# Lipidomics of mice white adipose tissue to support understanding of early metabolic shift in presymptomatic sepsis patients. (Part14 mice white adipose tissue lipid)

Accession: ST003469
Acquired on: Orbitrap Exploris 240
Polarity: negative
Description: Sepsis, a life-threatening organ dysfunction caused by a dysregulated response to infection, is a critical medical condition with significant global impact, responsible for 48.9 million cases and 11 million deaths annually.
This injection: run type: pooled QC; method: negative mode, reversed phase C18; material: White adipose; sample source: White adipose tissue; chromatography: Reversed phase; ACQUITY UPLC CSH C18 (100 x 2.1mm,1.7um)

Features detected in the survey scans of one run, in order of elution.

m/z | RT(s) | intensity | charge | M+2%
489.111 | 214 | 1.1e6 | 1 | 23
695.129 | 214 | 3.8e5 | 1 | 42
803.105 | 214 | 3.3e5 | 1 | 63
706.026 | 214 | 2.8e5 | 1 | 37
689.974 | 215 | 2.5e6 | 1 | 102
710.031 | 215 | 1.3e6 | 1 | 39
714.056 | 215 | 7.8e5 | 1 | 63
822.116 | 215 | 5.3e5 | 1 | 37
703.994 | 215 | 4.9e5 | 1 | -
735.020 | 215 | 4.3e5 | - | -
679.945 | 215 | 4.2e5 | 1 | 104
653.082 | 215 | 4.1e5 | - | -
935.107 | 215 | 3.9e5 | 1 | 73
724.083 | 215 | 3.8e5 | 1 | -
749.984 | 215 | 2.8e5 | 1 | 88
683.940 | 215 | 2.7e5 | 1 | -
744.047 | 215 | 1.2e6 | 1 | -
693.969 | 215 | 8.6e5 | 1 | 23
755.077 | 215 | 3.5e5 | - | -
792.031 | 215 | 2.8e5 | 1 | 99
773.107 | 216 | 4.2e5 | 1 | 47
782.002 | 216 | 3.6e5 | 1 | 106
621.111 | 217 | 2.4e6 | 1 | 32
640.036 | 217 | 1.9e6 | 1 | 62
630.007 | 217 | 1.4e6 | 1 | 99
650.065 | 217 | 7.9e5 | 1 | 30
634.002 | 217 | 4.5e5 | 1 | 19
654.086 | 217 | 3.1e5 | - | -
206.973 | 219 | 1.6e6 | 1 | 2
804.013 | 219 | 6.1e5 | 1 | 85
221.842 | 219 | 3.6e5 | - | -
795.982 | 219 | 2.9e5 | 1 | 45
210.950 | 220 | 3.8e5 | - | -
219.845 | 221 | 5.5e5 | - | -
207.837 | 221 | 4.7e5 | - | -
205.840 | 221 | 4.3e5 | - | -
215.868 | 221 | 3.5e5 | - | -
746.046 | 221 | 4.7e5 | - | -
288.936 | 222 | 2.7e5 | - | -
521.082 | 223 | 2.6e6 | 1 | 28
803.140 | 223 | 1.3e6 | - | -
579.070 | 224 | 8.5e5 | - | -
611.132 | 224 | 7.5e5 | - | -
868.048 | 224 | 7.1e5 | - | -
505.052 | 224 | 7.1e5 | - | -
507.121 | 225 | 1.7e6 | 1 | -
203.074 | 225 | 1.4e6 | - | -
783.096 | 225 | 9.3e5 | 1 | -
373.045 | 225 | 8.8e5 | - | -
822.115 | 225 | 7.2e5 | 1 | -
812.101 | 225 | 6.2e5 | 1 | 66
896.080 | 225 | 5.4e5 | 1 | -
1455.245 | 225 | 4.8e5 | - | -
359.084 | 225 | 4.4e5 | - | -
806.044 | 225 | 4.4e5 | - | -
849.122 | 225 | 4.4e5 | - | -
773.186 | 225 | 4.4e5 | - | -
833.041 | 225 | 4.1e5 | - | -
731.066 | 225 | 2.2e6 | 1 | 60
299.043 | 225 | 2.1e6 | - | -
745.117 | 225 | 1.8e6 | 1 | 45
754.177 | 225 | 1.4e6 | - | -
846.011 | 225 | 1.3e6 | 1 | 54
730.112 | 225 | 1.3e6 | - | -
746.167 | 225 | 1.2e6 | 1 | 77
391.091 | 225 | 1.2e6 | - | -
763.157 | 225 | 1.1e6 | 1 | 55
433.102 | 225 | 1.1e6 | - | -
201.071 | 225 | 9.8e5 | - | -
844.014 | 225 | 8.8e5 | 1 | -
431.104 | 225 | 8.5e5 | - | -
821.115 | 225 | 8.4e5 | - | -
881.083 | 225 | 7.7e5 | - | -
227.493 | 225 | 7.0e5 | - | -
1419.269 | 225 | 6.3e5 | - | -
612.132 | 225 | 6.1e5 | - | -
878.077 | 225 | 5.7e5 | - | -
867.128 | 225 | 5.3e5 | - | -
708.174 | 225 | 5.0e5 | - | -
299.026 | 225 | 3.9e5 | - | -
841.173 | 225 | 3.8e5 | - | -
886.052 | 225 | 3.4e5 | - | -
709.170 | 226 | 1.2e6 | - | -
317.072 | 226 | 1.2e6 | - | -
710.170 | 226 | 1.0e6 | 1 | -
804.140 | 226 | 6.9e5 | - | -
869.051 | 226 | 4.0e5 | - | -
842.172 | 226 | 3.8e5 | - | -
773.068 | 226 | 3.6e5 | - | -
445.084 | 226 | 1.9e6 | 1 | 24
830.094 | 226 | 1.7e6 | - | -
790.175 | 226 | 3.4e5 | - | -
565.109 | 227 | 9.4e5 | - | -
849.009 | 227 | 4.6e5 | - | -
493.069 | 227 | 4.2e5 | - | -
443.247 | 228 | 6.5e5 | 1 | -
879.077 | 228 | 3.3e5 | - | -
645.130 | 228 | 1.3e6 | 1 | 65
716.126 | 228 | 7.9e5 | - | -
754.076 | 229 | 1.3e6 | 1 | 37
